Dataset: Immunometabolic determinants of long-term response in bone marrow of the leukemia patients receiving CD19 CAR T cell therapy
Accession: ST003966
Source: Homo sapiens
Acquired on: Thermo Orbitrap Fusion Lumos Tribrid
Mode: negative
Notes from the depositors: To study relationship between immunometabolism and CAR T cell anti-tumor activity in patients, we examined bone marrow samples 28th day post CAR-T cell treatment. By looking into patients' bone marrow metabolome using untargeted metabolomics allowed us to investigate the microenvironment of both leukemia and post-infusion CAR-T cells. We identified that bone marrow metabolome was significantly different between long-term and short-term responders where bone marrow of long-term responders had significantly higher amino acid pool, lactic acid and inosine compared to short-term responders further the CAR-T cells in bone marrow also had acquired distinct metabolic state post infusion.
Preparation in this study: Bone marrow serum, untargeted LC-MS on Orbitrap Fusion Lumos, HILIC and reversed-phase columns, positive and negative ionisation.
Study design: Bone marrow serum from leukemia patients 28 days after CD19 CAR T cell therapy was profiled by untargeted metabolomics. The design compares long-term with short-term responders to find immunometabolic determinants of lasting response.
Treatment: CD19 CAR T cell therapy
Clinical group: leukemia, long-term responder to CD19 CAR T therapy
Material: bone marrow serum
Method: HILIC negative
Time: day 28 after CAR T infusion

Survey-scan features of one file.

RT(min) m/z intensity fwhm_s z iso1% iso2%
8.53 522.1411 7.0e4 2 - - -
8.54 487.1785 5.8e5 3 1 17 -
8.54 399.1111 5.0e5 3 1 10 -
8.54 272.9946 3.8e5 3 1 12 -
8.54 354.0896 2.5e5 4 - - -
8.54 567.1632 1.0e5 2 - - -
8.55 358.0846 3.4e5 3 - - -
8.55 313.0632 1.6e5 3 - - -
8.55 526.1363 1.2e5 2 - - -
8.55 481.1145 1.1e5 3 - - -
8.55 440.0879 1.1e5 3 - - -
8.55 485.1095 9.4e4 2 - - -
8.55 72.0090 7.9e4 4 - - -
8.55 105.0323 6.7e4 3 - - -
8.56 279.0003 1.7e5 4 1 21 -
8.56 182.0126 1.7e5 3 - - -
8.56 189.0129 1.6e5 3 - - -
8.56 337.9675 1.6e5 4 1 17 -
8.56 279.9971 1.3e5 4 - - -
8.56 161.9940 1.2e5 4 - - -
8.56 259.9899 6.8e4 3 - - -
8.57 186.0384 8.9e5 4 1 5 -
8.57 355.9780 2.1e5 4 1 14 -
8.57 320.0476 1.2e5 4 - - -
8.57 286.9119 1.7e5 3 - - -
8.57 268.0415 1.2e5 4 - - -
8.57 350.0447 8.0e4 3 - - -
8.57 288.9090 7.2e4 3 - - -
8.58 148.0615 1.2e5 3 - - -
8.59 258.0707 7.9e5 4 1 8 -
8.59 340.0739 6.8e4 3 - - -
8.60 284.0987 8.8e5 3 1 11 -
8.60 381.1006 8.9e4 4 - - -
8.60 412.1064 7.0e4 3 - - -
8.61 311.1097 1.2e6 3 1 13 -
8.61 299.0974 1.1e6 3 1 9 -
8.61 114.0196 1.0e6 3 1 4 -
8.61 95.0251 2.8e5 4 - - -
8.61 325.1254 2.8e5 3 1 13 -
8.61 269.0879 2.7e5 3 - - -
8.61 293.0491 2.2e5 3 - - -
8.61 439.1174 2.0e5 3 - - -
8.61 367.0848 2.0e5 3 - - -
8.61 242.0518 1.7e5 3 - - -
8.61 125.0244 1.5e5 3 - - -
8.61 99.0087 1.3e5 3 - - -
8.61 132.0432 1.3e5 3 - - -
8.61 453.1332 1.2e5 3 - - -
8.61 111.0200 9.7e4 4 - - -
8.61 189.0049 9.6e4 5 - - -
8.62 161.0456 1.1e6 4 1 6 -
8.62 174.0408 9.8e5 3 1 6 -
8.62 305.0115 4.3e5 5 1 10 8
8.62 72.9931 2.6e5 20 - - -
8.62 227.1037 2.2e5 17 1 13 -
8.62 295.0523 2.2e5 4 - - -
8.62 382.9889 9.6e4 5 - - -
8.62 97.0295 7.3e4 3 - - -
8.62 130.0510 7.0e4 5 - - -
8.63 473.1628 9.2e5 3 1 18 4
8.63 221.0667 2.9e5 4 1 11 -
8.63 188.0565 2.8e5 3 - - -
8.63 341.1090 2.1e5 3 - - -
8.63 308.0989 1.7e5 4 - - -
8.63 303.0698 9.6e4 3 - - -
8.63 401.1302 7.5e4 5 - - -
8.64 377.0858 6.4e5 3 1 14 30
8.64 404.1049 2.2e5 3 1 12 -
8.64 344.0148 8.6e4 3 - - -
8.64 216.0237 6.9e4 5 - - -
8.65 167.9972 6.6e5 4 - - -
8.65 175.0724 5.2e5 3 1 6 -
8.65 259.0128 1.1e5 3 - - -
8.65 189.9792 1.1e5 4 - - -
8.65 516.2051 8.5e4 2 - - -
8.65 148.9913 8.0e4 6 - - -
8.66 328.1240 5.9e5 3 1 11 -
8.66 296.0518 1.6e5 3 - - -
8.66 78.9590 1.1e5 3 - - -
8.66 368.0844 9.0e4 3 - - -
8.66 410.1273 6.8e4 3 - - -
8.67 371.1661 9.3e5 3 1 12 -
8.67 349.1843 3.4e5 2 - - -
8.67 411.1266 2.0e5 2 - - -
8.67 387.0571 8.4e4 3 - - -
8.67 175.0853 6.6e4 3 - - -
8.68 342.1396 3.0e5 4 1 13 -
8.68 338.0947 2.6e5 4 1 13 -
8.68 348.0537 2.5e5 3 1 12 9
8.68 301.1130 1.4e5 4 - - -
8.68 232.0470 1.1e5 3 - - -
8.68 453.1695 1.1e5 3 - - -
8.68 227.1149 7.4e4 3 - - -
8.68 259.0659 6.8e4 3 - - -
8.69 147.0299 2.9e5 6 - - -
8.69 420.0980 8.5e4 4 - - -
8.69 165.0405 1.9e5 13 - - -
8.69 325.1140 8.8e4 2 - - -
8.70 370.8689 7.8e4 8 1 33 -
8.70 252.9786 7.7e4 7 - - -
8.70 313.9310 6.8e4 10 - - -
8.71 286.9119 3.1e5 8 - - -
8.72 234.9758 5.7e5 23 - - -
8.72 256.9610 3.4e5 7 - - -
8.72 245.1143 1.8e5 3 - - -
8.72 267.0962 1.2e5 3 - - -
8.72 209.9341 6.7e4 10 - - -
8.73 146.9659 8.3e4 7 - - -
8.73 127.0012 7.8e4 23 - - -
8.74 210.9314 2.7e5 11 - - -
8.74 223.0200 2.1e5 19 - - -
8.74 250.9816 1.8e5 7 - - -
8.74 205.0829 1.4e5 3 - - -
8.74 194.9887 1.4e5 19 - - -
8.74 194.9058 1.4e5 11 - - -
8.74 288.9089 1.3e5 8 - - -
8.74 286.9508 1.1e5 17 - - -
8.74 288.9467 7.3e4 11 - - -
8.75 208.9346 6.6e5 10 - - -
8.75 196.9943 5.4e5 11 - - -
8.75 154.9474 5.3e5 11 - - -
8.75 292.8915 4.3e5 9 - - -
8.75 115.0036 3.5e5 3 - - -
8.75 142.0203 3.1e5 27 - - -
8.75 173.9575 2.5e5 9 - - -
8.75 174.9541 2.5e5 11 - - -
8.75 233.9242 2.3e5 9 - - -
8.75 236.9713 2.2e5 23 - - -
8.75 234.9212 2.0e5 8 - - -
8.75 305.0232 2.0e5 9 1 11 -
8.75 310.9022 1.9e5 7 - - -
8.75 276.9429 1.2e5 14 - - -
8.75 309.1078 1.2e5 5 - - -
8.75 197.0067 1.1e5 3 - - -
8.75 262.9896 1.1e5 10 - - -
8.75 336.9099 1.1e5 7 1 18 -
8.75 288.9690 7.3e4 3 - - -
8.76 314.9281 2.4e5 7 - - -
8.76 232.9790 2.1e5 8 - - -
8.76 292.9459 1.6e5 9 - - -
8.76 358.9462 1.2e5 7 - - -
8.76 387.0265 9.0e4 7 - - -
8.76 336.9643 8.1e4 8 - - -
8.76 293.8911 7.9e4 7 - - -
8.76 334.9385 7.7e4 7 - - -
8.76 236.9528 7.3e4 7 - - -
8.77 254.9611 2.9e5 8 - - -
8.77 235.9536 1.1e5 11 - - -
8.77 254.9817 9.7e4 3 - - -
8.77 374.8948 8.2e4 7 - - -
8.77 171.0275 8.1e4 17 - - -
8.77 396.9311 6.6e4 7 - - -
8.77 141.0233 8.4e4 27 - - -
8.77 382.1007 6.9e4 3 - - -
8.78 98.9719 1.2e5 23 - - -
8.78 322.1134 9.1e4 4 - - -
8.78 267.0721 7.1e4 4 - - -
8.78 299.0062 6.8e4 16 - - -
8.80 171.0064 2.7e5 5 - - -
8.80 253.0095 7.5e4 4 - - -
8.81 287.0125 1.8e5 6 - - -
8.81 166.9837 1.7e5 15 - - -
8.82 269.0020 4.8e5 3 - - -
8.82 205.0094 2.7e5 5 - - -
8.82 139.0377 2.6e5 5 1 6 -
8.82 256.0680 2.0e5 5 - - -
8.82 203.0303 1.9e5 3 - - -
8.82 137.0584 1.4e5 3 - - -
8.82 351.0052 7.6e4 3 - - -
8.83 176.0441 3.6e5 7 1 7 -
8.83 269.9837 1.5e5 3 - - -
8.83 152.0023 1.4e5 3 - - -
8.83 285.0333 1.0e5 3 - - -
8.83 319.9799 6.8e4 3 - - -
8.85 294.2274 7.3e4 3 1 18 -
8.85 258.0472 1.9e5 10 1 10 -
8.86 137.0356 7.0e4 11 - - -
8.87 236.0653 4.9e5 10 1 9 -
8.88 208.9346 3.6e5 5 - - -
8.88 331.1138 3.3e5 6 1 10 -
8.88 286.9120 1.7e5 5 - - -
8.88 210.9314 1.7e5 5 - - -
8.88 328.0276 1.2e5 5 - - -
8.88 286.9508 1.2e5 5 - - -
8.88 168.0779 1.0e5 6 - - -
8.88 288.9089 7.3e4 5 - - -
8.88 262.9896 7.0e4 5 - - -
8.88 318.0684 6.9e4 10 - - -
8.88 352.0064 6.8e4 7 - - -
8.89 275.0386 1.3e5 4 - - -
8.89 235.9537 7.4e4 5 - - -
8.90 131.0462 9.2e5 2 1 5 2
8.90 508.7451 4.3e5 3 2 60 -
8.90 93.0458 1.5e5 7 - - -
8.90 308.0979 1.3e5 3 - - -
8.90 213.0493 1.3e5 3 - - -
8.90 370.0870 7.8e4 4 - - -
8.90 305.0117 7.2e4 2 - - -
8.91 267.0721 1.0e5 4 - - -
8.91 253.0500 9.1e4 2 - - -
8.91 365.0514 7.5e4 7 - - -
8.92 270.0030 7.2e5 8 1 8 37
8.92 617.7386 6.8e5 2 2 64 -
8.92 96.9762 2.7e5 24 - - -
8.92 225.0187 9.2e4 3 - - -
8.92 210.9691 8.9e4 6 - - -
8.92 290.9423 7.5e4 5 - - -
8.92 110.0723 7.2e4 10 - - -
8.93 102.0558 5.6e5 2 - - -
8.93 288.1202 9.7e4 2 - - -
8.93 228.0490 4.0e5 4 - - -
8.93 323.0974 3.5e5 5 - - -
8.93 138.9707 1.8e5 5 - - -
8.94 357.0353 2.8e5 3 1 12 42
8.94 349.0190 2.4e5 3 - - -
8.94 528.0806 2.0e5 3 - - -
8.94 353.0280 1.7e5 3 - - -
8.94 372.9961 1.3e5 3 - - -
8.94 375.0190 1.3e5 3 - - -
8.94 103.0037 8.3e4 17 - - -
8.94 550.0629 7.1e4 3 - - -
8.95 371.0009 3.9e5 3 - - -
8.95 111.0088 3.2e5 3 - - -
8.95 331.0460 1.7e5 2 1 19 -
8.95 129.0193 1.4e5 6 - - -
8.95 194.0386 1.2e5 3 - - -
8.95 135.0299 1.2e5 5 - - -
8.95 147.0428 1.2e5 3 - - -
8.95 114.0275 1.2e5 3 - - -
8.95 351.0143 1.2e5 2 - - -
8.95 353.0376 1.1e5 2 - - -
8.95 113.0213 9.5e4 4 - - -
8.95 168.9811 8.6e4 2 - - -
8.95 85.0295 8.2e4 5 - - -
8.95 173.0091 7.4e4 4 - - -
8.95 369.0006 6.8e4 3 - - -
8.96 168.0278 1.1e6 4 1 5 -
8.96 195.0507 6.1e5 16 - - -
8.96 306.0767 1.9e5 2 - - -
8.96 269.9838 1.1e5 3 - - -
8.96 267.0113 9.6e4 2 - - -
8.96 244.0139 9.5e4 4 - - -
8.97 250.0309 6.0e5 5 1 8 -
8.97 116.9285 4.8e5 21 - - -
8.97 696.7737 4.0e5 2 2 66 -
8.97 171.0663 2.1e5 16 - - -
8.97 345.0794 2.0e5 5 - - -
8.97 332.0342 1.3e5 3 - - -
8.97 341.9662 1.2e5 12 - - -
8.98 160.0615 6.9e5 2 1 6 -
8.98 416.1790 4.1e5 2 - - -
8.98 236.0776 2.0e5 2 - - -
8.98 182.0434 1.5e5 2 - - -
8.98 201.1357 1.2e5 4 - - -
8.98 523.7268 8.4e4 2 - - -
8.99 266.0047 1.9e5 7 - - -
8.99 287.9867 1.9e5 4 - - -
8.99 328.0275 7.0e4 4 - - -
9.00 172.9579 1.0e6 4 - - -
9.00 232.9247 3.5e5 4 - - -
9.00 154.9474 2.3e5 4 - - -
9.00 236.0654 2.2e5 12 1 11 -
9.00 208.9346 2.0e5 4 - - -
9.00 307.1148 1.4e5 3 - - -
9.00 93.0458 1.1e5 5 - - -
9.00 309.9688 1.0e5 3 - - -
9.00 173.9575 9.9e4 4 - - -
9.00 210.9315 9.4e4 4 - - -
9.00 537.2564 9.2e4 3 2 43 -
9.00 331.1138 9.0e4 5 - - -
9.00 254.9607 8.3e4 4 - - -
9.00 292.8916 7.8e4 4 - - -
9.00 256.9610 6.8e4 4 - - -
9.00 258.0471 6.7e4 4 - - -
9.01 274.0211 2.1e5 9 - - -
9.01 194.9059 1.1e5 7 - - -
9.01 223.0200 1.1e5 12 - - -
9.02 78.9590 8.9e5 17 - - -
9.02 217.0829 7.0e5 3 1 8 -
9.02 178.9727 3.6e5 11 - - -
9.02 239.0651 2.9e5 3 - - -
9.02 279.0721 1.4e5 2 - - -
9.02 198.9179 1.4e5 9 - - -
9.02 260.9757 1.3e5 10 - - -
9.02 282.9577 1.3e5 10 - - -
9.02 336.8875 1.2e5 8 - - -
9.02 359.0240 1.0e5 2 - - -
9.02 337.0420 8.3e4 2 - - -
9.02 174.9469 8.2e4 15 - - -
9.02 298.9317 8.2e4 4 - - -
9.02 305.0233 7.8e4 12 - - -
9.02 252.0391 7.7e4 8 - - -
9.03 216.9284 2.4e5 9 - - -
9.03 174.0520 1.0e5 3 - - -
9.03 194.9465 8.4e4 9 - - -
9.03 176.9359 6.6e4 9 - - -
9.04 301.0655 7.2e4 3 - - -
9.04 88.0404 1.2e6 4 1 3 -
9.04 287.0497 4.5e5 3 - - -
9.04 251.9891 4.0e5 3 1 5 -
9.04 115.0036 3.9e5 5 - - -
9.04 236.0153 3.4e5 3 1 6 -
9.04 300.0490 2.8e5 3 1 8 -
9.04 273.9710 2.7e5 3 - - -
9.04 214.0333 1.5e5 4 - - -
9.04 331.0137 1.4e5 3 - - -
9.04 229.0118 1.4e5 2 - - -
9.04 114.0196 1.3e5 5 - - -
9.04 309.0818 1.3e5 3 - - -
9.04 295.9531 1.2e5 4 - - -
9.04 309.0318 1.1e5 3 - - -
9.04 194.0385 1.1e5 4 - - -
9.04 331.0638 9.3e4 3 - - -
9.04 343.0196 8.7e4 3 - - -
9.04 371.9480 8.4e4 3 - - -
9.04 318.0184 8.0e4 4 - - -
9.04 300.9895 7.8e4 3 - - -
9.04 393.9301 7.3e4 3 - - -
9.05 113.0212 8.5e4 4 - - -
9.06 352.9971 4.2e5 3 1 12 53
9.06 356.9928 1.4e5 3 - - -
9.06 374.9790 1.0e5 4 - - -
9.06 376.9759 6.6e4 3 - - -
9.08 247.0936 3.3e5 2 - - -
9.08 268.1279 2.5e5 4 1 11 -
9.08 96.9761 2.3e5 3 - - -
9.08 306.0837 1.5e5 3 - - -
9.08 269.0756 8.7e4 2 - - -
9.08 274.1044 8.2e4 3 - - -
9.09 188.0677 1.9e5 2 - - -
9.09 348.0010 8.5e4 3 - - -
9.09 258.0384 6.6e4 2 - - -
9.10 343.9950 5.5e5 5 1 12 -
9.10 601.7780 3.9e5 2 2 57 -
9.12 386.2160 3.9e5 3 1 13 -
9.12 229.0830 1.2e5 3 - - -
9.12 484.1766 1.0e5 2 - - -
9.13 172.1092 5.7e5 4 1 7 -
9.13 386.0336 2.8e5 3 - - -
9.13 129.0557 2.6e5 166 - - -
9.13 254.1122 1.1e5 4 - - -
9.13 256.9611 7.0e4 7 - - -
9.13 292.0680 6.9e4 3 - - -
9.14 96.9762 3.6e5 4 - - -
9.14 225.0494 2.9e5 3 - - -
9.14 383.1197 2.5e5 5 1 14 -
9.14 503.1623 1.5e5 4 1 19 -
9.14 294.1792 1.5e5 14 - - -
9.14 174.9539 1.4e5 6 - - -
9.14 563.1836 1.3e5 5 1 24 -
9.14 303.0834 1.3e5 2 - - -
9.14 156.9974 1.2e5 8 - - -
9.14 266.0881 1.2e5 2 - - -
9.14 601.1400 9.6e4 5 - - -
9.14 245.9837 9.6e4 13 - - -
9.14 285.0730 9.4e4 2 - - -
9.14 341.1091 9.4e4 4 - - -
9.14 307.0524 6.9e4 2 - - -
9.15 203.0673 7.9e5 2 - - -
9.15 185.0568 5.5e5 2 - - -
9.15 196.9943 3.0e5 13 - - -
9.15 334.1258 2.2e5 2 - - -
9.15 221.0667 1.4e5 5 - - -
9.15 242.1762 1.3e5 12 - - -
9.15 309.1710 1.1e5 13 - - -
9.15 259.0935 9.7e4 7 - - -
9.15 241.1170 8.2e4 2 - - -
9.16 159.1139 3.8e5 5 1 7 -
9.17 171.0411 2.9e5 3 - - -
9.17 221.1547 1.6e5 14 - - -
9.17 329.0120 1.6e5 3 - - -
9.17 271.0572 9.9e4 2 - - -
9.17 211.0336 9.3e4 3 - - -
9.17 289.0678 8.0e4 2 - - -
9.18 256.0939 4.2e5 2 - - -
9.18 145.0618 3.9e5 3 - - -
9.18 128.0353 3.7e5 3 - - -
9.18 378.0897 1.8e5 3 - - -
9.18 394.0633 1.5e5 2 - - -
9.18 416.0456 1.3e5 3 - - -
9.18 303.1310 1.1e5 2 - - -
9.18 230.1146 6.8e4 2 - - -
9.19 233.0779 5.1e5 2 - - -
9.19 187.1201 2.5e5 4 1 7 -
9.19 255.0599 8.9e4 2 - - -
9.20 236.1055 1.9e5 13 1 14 -
9.20 337.0645 1.2e5 3 - - -
9.20 355.0883 6.6e4 3 - - -
9.21 293.1759 8.2e5 13 - - -
9.21 96.9761 2.3e5 4 - - -
9.21 232.9247 2.0e5 5 - - -
9.22 333.0593 6.3e5 2 - - -
9.22 317.1103 3.8e5 2 - - -
9.22 315.1675 9.8e4 2 - - -
9.22 316.1151 8.0e4 4 - - -
9.22 339.0923 7.5e4 2 - - -
9.23 280.0431 9.8e5 3 1 8 8
9.23 302.0251 3.3e5 3 - - -
9.23 201.0517 1.2e5 3 - - -
9.23 244.1302 1.1e5 2 - - -
